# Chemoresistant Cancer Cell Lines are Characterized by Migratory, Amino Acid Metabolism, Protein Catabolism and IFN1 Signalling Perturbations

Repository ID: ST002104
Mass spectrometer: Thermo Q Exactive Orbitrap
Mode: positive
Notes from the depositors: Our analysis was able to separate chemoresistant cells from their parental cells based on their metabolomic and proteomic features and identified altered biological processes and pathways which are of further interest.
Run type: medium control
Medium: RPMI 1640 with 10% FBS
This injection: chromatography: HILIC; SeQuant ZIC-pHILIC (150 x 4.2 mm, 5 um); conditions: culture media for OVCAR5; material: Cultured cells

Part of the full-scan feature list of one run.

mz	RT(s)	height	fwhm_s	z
166.0578	576	4.4e6	7	-
190.0710	577	8.1e6	17	-
166.0748	578	5.6e6	16	-
166.1099	578	4.8e6	13	-
377.1739	579	6.1e6	19	1
166.0625	579	4.9e6	14	-
118.0653	580	5.8e6	15	1
331.1652	580	5.5e6	11	-
188.0682	580	4.3e6	13	-
269.0351	580	4.2e6	18	-
332.1697	580	3.5e6	13	-
166.0863	581	1.1e9	15	1
120.0809	581	2.5e8	15	1
103.0543	581	6.1e6	15	1
131.0490	581	4.8e6	11	-
167.0838	581	4.0e6	12	-
176.1136	582	4.1e7	15	-
295.1288	582	9.1e6	17	1
129.1048	582	7.4e6	15	-
149.0598	582	5.1e6	15	-
166.0673	583	4.6e6	13	-
130.1592	588	1.3e7	47	-
171.1129	588	7.6e6	292	-
302.1247	591	4.0e6	11	-
281.0742	594	3.4e6	19	-
137.0459	595	4.0e7	12	1
86.0965	595	1.2e7	5	-
159.0278	595	1.0e7	13	1
268.1403	597	5.2e6	11	-
228.0978	598	3.8e6	15	1
130.0601	598	3.7e6	23	-
217.1182	598	3.6e6	13	-
112.0507	599	5.1e6	14	-
221.0920	602	5.2e6	17	-
132.0819	614	1.1e7	7	-
235.0504	614	3.8e6	12	-
204.1231	615	1.3e7	15	1
132.1020	616	2.0e9	20	1
173.1285	616	6.2e6	21	1
87.0999	616	5.8e6	20	-
139.1191	617	5.3e7	17	-
261.1444	617	3.2e7	38	1
133.0994	617	7.0e6	18	-
324.1102	617	6.0e6	11	1
132.0939	618	1.2e7	17	-
132.0883	618	8.5e6	10	-
132.1408	618	5.8e6	8	-
134.1057	619	7.2e6	21	-
132.1191	620	1.2e7	16	-
130.0316	621	3.7e6	6	-
209.0921	622	1.4e7	18	1
115.0867	623	1.3e7	14	1
132.0883	627	4.4e6	5	-
475.3255	627	3.5e6	58	-
171.0765	628	1.2e7	16	-
130.0500	629	5.8e8	21	1
259.0923	629	1.9e8	18	1
152.0320	629	7.3e6	21	-
281.0743	629	4.7e6	15	-
797.2438	630	3.4e6	9	1
130.0601	631	3.9e6	15	-
162.0761	632	5.4e6	13	-
130.0864	638	9.2e6	13	-
132.0811	639	7.6e6	5	-
132.1201	641	8.9e6	15	1
132.0885	641	6.9e6	6	-
343.1895	642	1.0e7	23	1
118.0708	643	3.5e6	8	-
132.0845	644	1.1e7	5	-
132.1225	644	8.3e6	4	-
118.0723	644	4.8e6	8	-
118.1020	644	3.7e6	8	-
132.0616	645	5.4e6	14	-
455.2052	645	4.1e6	10	-
86.0965	646	8.8e7	19	-
324.1103	646	5.8e6	12	1
118.0864	647	7.1e8	15	1
132.1406	647	4.6e6	8	-
235.0504	647	4.0e6	15	-
223.0327	647	3.3e6	17	-
132.1124	648	9.6e6	6	-
221.0346	648	6.7e6	17	-
263.1964	648	5.3e6	14	1
121.0721	654	4.6e7	9	1
445.1648	654	3.9e6	21	-
139.0503	661	4.4e6	18	-
119.0552	663	8.5e6	11	-
150.0817	663	5.2e6	5	-
150.0386	663	4.8e6	5	-
150.0682	664	3.8e6	15	-
415.7765	666	5.0e6	72	-
150.0584	667	8.6e8	14	1
133.0319	667	1.1e8	14	1
253.0066	667	2.7e7	19	-
104.0530	667	1.8e7	14	1
255.0046	667	1.5e7	18	1
211.9800	667	7.4e6	17	1
411.7801	667	4.6e6	69	-
156.0722	668	1.9e7	14	-
361.1459	668	1.1e7	15	1
224.1282	668	3.8e6	51	-
150.0484	668	5.9e6	15	-
150.0388	670	3.4e6	7	-
228.0979	671	5.5e6	16	1
250.0510	675	4.1e6	39	-
192.1384	676	1.2e7	55	-
227.0792	678	7.5e6	17	1
205.0973	679	1.3e8	18	1
188.0707	679	4.9e7	17	1
204.1344	679	1.1e7	19	1
413.7781	679	7.4e6	74	-
409.1868	679	4.1e6	11	1
218.1281	680	2.1e7	19	-
416.1848	682	3.9e6	14	-
200.1047	683	6.1e6	18	-
147.0652	693	6.0e6	34	-
112.0507	697	6.3e6	14	-
266.0746	697	4.6e6	19	1
244.0927	697	1.7e7	14	1
487.1788	697	3.3e6	11	1
129.0548	700	5.6e6	35	1
148.0969	703	2.5e7	14	1
182.0483	707	3.7e6	30	-
104.0708	708	1.8e7	15	1
267.0587	712	5.7e6	15	1
234.0770	714	2.3e7	21	1
130.0864	716	6.2e6	19	-
212.0952	720	2.8e8	79	1
118.0864	726	8.0e8	15	1
124.1002	727	2.6e7	15	-
118.0775	727	5.1e6	11	-
118.0978	727	4.0e6	11	-
118.0773	728	5.2e6	13	-
118.0706	728	4.1e6	10	-
329.1740	729	9.1e6	17	-
189.1236	730	4.3e6	13	-
224.1282	733	4.3e6	32	-
116.0363	737	6.4e6	12	-
116.1018	738	6.0e6	8	-
327.1582	739	2.4e7	18	1
116.0539	740	5.6e6	8	-
116.0639	742	1.7e7	11	-
342.2385	742	5.6e6	15	-
122.0845	743	7.6e7	15	-
219.0190	743	1.4e7	15	-
116.0707	744	2.9e9	16	1
231.1339	744	4.3e7	13	1
117.0681	744	1.2e7	15	-
138.0527	744	9.5e6	14	-
253.1157	745	4.4e6	10	-
221.0171	746	5.5e6	15	-
116.0793	746	2.2e7	15	-
116.0588	746	1.4e7	14	-
116.0390	746	8.8e6	13	-
116.0888	746	6.8e6	5	-
116.0856	748	1.6e7	6	-
158.0926	749	9.3e6	15	-
307.9515	751	3.6e6	19	-
129.0548	755	4.9e6	15	-
147.0652	755	5.4e6	15	-
233.1245	756	3.1e7	16	-
160.1334	759	3.6e6	15	-
162.1126	764	1.2e8	15	1
146.1177	764	7.6e6	15	-
205.1184	765	3.4e6	13	-
170.0925	768	4.9e7	17	1
146.0813	769	1.6e7	14	1
204.0632	769	5.6e6	16	-
363.1550	769	5.3e6	14	1
147.0440	769	4.7e6	17	-
136.0758	770	2.7e7	17	1
165.0547	771	3.7e7	16	-
393.1688	771	8.2e6	18	1
182.0813	773	3.4e8	17	1
175.0578	773	1.2e7	15	-
123.0442	773	9.5e6	17	1
192.1085	773	9.0e6	17	-
119.0493	773	5.7e6	15	-
144.1020	773	5.2e6	15	-
188.0353	775	4.8e6	17	-
148.0427	781	3.0e8	15	1
175.1078	782	2.6e7	22	1
250.0510	783	3.5e6	38	-
144.9941	786	3.8e6	95	-
236.9171	788	4.9e6	92	-
309.1291	792	1.7e7	29	-
340.2593	795	1.2e8	198	-
148.0968	795	8.4e6	26	-
188.0353	799	8.5e6	15	1
166.0533	800	1.1e8	15	1
149.0270	800	4.3e6	13	-
172.0670	803	4.0e6	15	-
188.1029	804	3.4e6	16	-
386.1462	807	4.0e6	23	-
282.1182	808	6.5e6	15	-
194.1025	808	3.6e6	37	-
104.0708	809	1.6e7	17	-
219.0266	809	5.9e6	21	-
127.0390	810	4.3e6	19	-
383.1159	811	7.1e6	18	1
212.0951	812	3.6e8	32	1
180.0867	812	3.3e7	20	-
247.1399	812	1.2e7	14	1
244.0790	812	3.7e6	21	-
203.0527	813	2.2e8	20	1
198.0973	813	3.0e7	19	-
145.0495	813	8.6e6	20	-
414.1402	813	7.9e6	32	-
234.0770	816	2.6e7	55	1
294.1183	818	7.1e6	15	-
205.0683	829	1.7e8	17	1
258.1100	829	8.1e7	13	1
183.0864	829	3.4e7	15	1
200.1130	829	7.3e6	15	-
280.0919	829	6.3e6	14	1
416.1561	829	5.2e6	22	1
165.0758	829	4.9e6	14	-
147.0652	829	3.3e6	13	-
168.0768	830	4.9e6	15	-
129.0547	832	3.5e6	13	-
387.1473	833	7.8e6	14	1
309.1291	837	2.1e8	14	1
291.1185	837	4.9e6	15	-
331.1110	839	1.9e7	14	1
386.1465	841	5.9e6	15	-
144.9703	845	3.5e6	96	-
130.9666	845	4.4e6	98	-
341.2623	847	1.1e7	145	-
174.0874	847	6.8e6	18	-
202.0687	847	4.0e6	13	-
343.1529	851	1.2e7	13	1
133.0629	853	3.8e6	25	-
86.0601	854	7.5e6	25	1
154.0475	854	3.4e6	9	-
132.0663	855	1.1e9	15	1
114.0551	855	7.2e6	25	-
203.0527	855	4.0e7	38	1
383.1157	856	4.6e6	35	-
132.0271	856	3.4e6	11	-
132.0835	858	2.2e7	7	-
132.0929	858	9.5e6	15	-
132.0466	858	4.5e6	5	-
132.1062	858	3.4e6	6	-
148.0605	859	6.6e6	14	-
286.1509	860	7.6e6	16	1
132.0755	862	1.1e9	14	1
133.0739	862	1.2e7	13	-
132.0838	865	1.8e7	10	-
386.1463	865	5.2e6	28	1
129.0660	868	1.2e8	13	1
132.0560	868	7.0e6	28	-
132.0858	869	7.2e6	12	-
148.0427	870	4.8e7	13	1
268.1026	873	5.0e6	19	-
259.0250	874	8.1e6	12	1
120.0657	875	2.5e8	13	1
102.0551	875	1.7e7	13	1
295.1134	875	6.8e6	15	1
125.0761	875	1.0e7	14	-
156.0769	876	1.1e8	19	1
132.1018	878	5.7e6	14	1
90.0551	880	3.4e7	11	1
94.0622	880	8.1e6	11	-
110.0714	881	5.5e6	21	1
194.1025	881	3.8e6	15	1
198.0974	882	5.6e7	28	1
180.0867	882	1.2e7	29	1
270.1184	882	3.8e6	9	1
267.0974	886	6.0e6	14	-
242.0772	886	1.8e7	14	1
146.0926	886	1.7e7	13	-
259.0250	893	5.4e6	21	-
147.0965	895	2.2e7	13	-
130.0323	896	7.4e6	5	-
147.0510	896	5.3e6	9	-
130.0101	896	3.7e6	9	-
147.0555	896	1.9e7	6	-
147.0924	896	9.6e6	18	-
147.0286	896	9.3e6	9	-
130.0660	896	7.4e6	14	-
147.1270	896	5.2e6	5	-
149.0804	898	1.9e7	20	1
147.1216	898	8.3e6	8	-
147.0641	899	2.2e7	19	-
147.0607	899	1.4e7	14	-
171.0765	899	1.2e7	23	-
130.0499	900	1.1e9	22	-
132.0540	900	6.7e6	20	-
250.0245	900	4.0e6	17	-
154.0743	901	3.3e6	18	-
101.0711	902	1.6e7	13	1
130.0600	902	9.6e6	20	-
130.0328	902	5.9e6	12	-
147.0764	903	2.9e9	20	1
131.0532	903	6.5e7	21	-
148.0734	903	2.3e7	21	-
293.1454	903	1.2e7	14	-
154.0874	903	6.9e6	17	-
148.0604	904	6.5e7	28	1
130.0418	904	6.5e6	20	-
358.1640	904	3.3e6	17	-
147.0256	905	4.6e6	6	-
130.0631	905	3.9e6	23	-
130.0580	906	8.7e6	21	-
169.0584	906	2.4e7	21	1
147.1210	906	5.2e6	9	-
315.1273	906	4.6e6	16	-
192.1382	909	6.0e6	10	-
147.1008	910	5.1e6	7	-
147.0571	911	7.4e6	6	-
203.0527	911	5.6e6	9	1
398.3250	913	6.6e6	14	2
146.1177	915	7.9e6	7	-
276.1189	916	1.3e7	11	1
130.1592	916	1.2e7	9	1
265.8858	916	3.8e6	13	-
227.1139	917	6.2e6	12	1
134.0449	920	1.0e8	9	1
88.0394	920	4.0e6	7	-
139.0553	920	3.9e6	9	-
133.0609	921	9.8e7	8	1
155.0428	921	8.8e6	7	1
116.0344	921	7.5e6	9	1
118.1228	922	4.5e6	6	1
285.2411	925	2.6e7	5	2
104.1072	926	9.1e8	5	1
105.1104	926	5.2e7	5	1
711.0693	927	3.3e7	35	1
717.0604	927	2.0e7	33	1
709.0723	927	1.9e7	33	-
713.0663	927	3.9e7	33	1
104.1098	927	7.6e6	7	-
1192.0945	927	4.0e6	13	1
1194.0919	928	5.0e6	14	1
707.0750	928	4.0e6	31	1
1198.0864	928	3.3e6	14	1
133.0609	938	9.2e6	6	1
134.0449	938	3.9e6	7	-
177.0619	939	1.2e7	5	1
147.0765	940	7.9e7	14	1
130.0500	940	3.1e7	14	1
159.0765	940	2.7e7	10	1
199.0439	940	5.9e6	10	1
203.0527	940	3.6e6	21	-
176.1031	941	9.0e7	11	1
341.2623	943	1.0e7	335	-
198.0850	944	1.3e7	10	-
157.0801	944	9.1e6	21	1
118.0613	945	1.1e7	13	1
170.0925	945	5.3e6	21	-
110.0714	948	5.4e6	21	1
156.0768	948	1.2e8	21	-
212.0952	949	1.1e8	23	1
106.0500	949	9.8e7	12	1
227.1754	949	4.5e7	314	-
194.1025	949	5.3e6	22	1
340.2593	950	9.8e7	338	2
150.0138	950	5.1e6	16	-
234.0771	951	8.7e6	16	1
161.1285	951	3.6e6	14	-
144.9867	964	6.2e6	11	-
98.9843	967	4.4e6	10	-
144.9941	968	3.6e6	257	-
196.9612	968	3.4e6	12	-
413.7778	970	3.6e6	90	-
144.9822	971	4.1e8	284	1
103.9555	971	2.1e7	290	-
105.9537	971	9.7e6	276	-
144.9916	974	4.7e6	49	-
403.0838	979	5.1e6	14	1
241.0310	981	6.6e7	14	1
310.1131	981	6.2e6	12	1
263.0130	981	3.4e6	13	-
118.0864	986	7.2e6	367	-
147.9835	990	8.3e6	268	-
145.9793	990	3.3e6	263	-
337.1716	1017	1.8e8	16	1
295.1499	1019	1.2e7	17	-
104.1071	1024	3.4e6	150	-
679.5108	1027	1.1e7	312	-
324.8455	1028	1.9e7	231	-
470.3702	1032	9.7e6	318	-
198.0972	1032	5.3e6	15	1
156.0768	1033	4.2e7	141	1
244.0791	1036	4.3e6	15	1
203.0527	1037	3.5e7	15	-
383.1157	1037	4.4e6	13	1
315.1522	1039	4.1e6	15	1
236.9171	1042	3.7e6	250	-
234.9189	1042	4.2e6	243	-
326.8437	1046	8.8e6	237	1
194.8858	1046	4.1e6	252	-
304.1614	1064	1.5e7	13	1
235.9129	1065	6.4e7	273	-
194.1025	1065	1.6e7	42	-
176.0918	1065	5.5e6	33	1
192.8876	1065	4.4e6	261	-
453.3435	1073	4.7e7	333	-
237.9111	1076	1.5e7	267	-
233.9148	1077	7.2e7	274	-
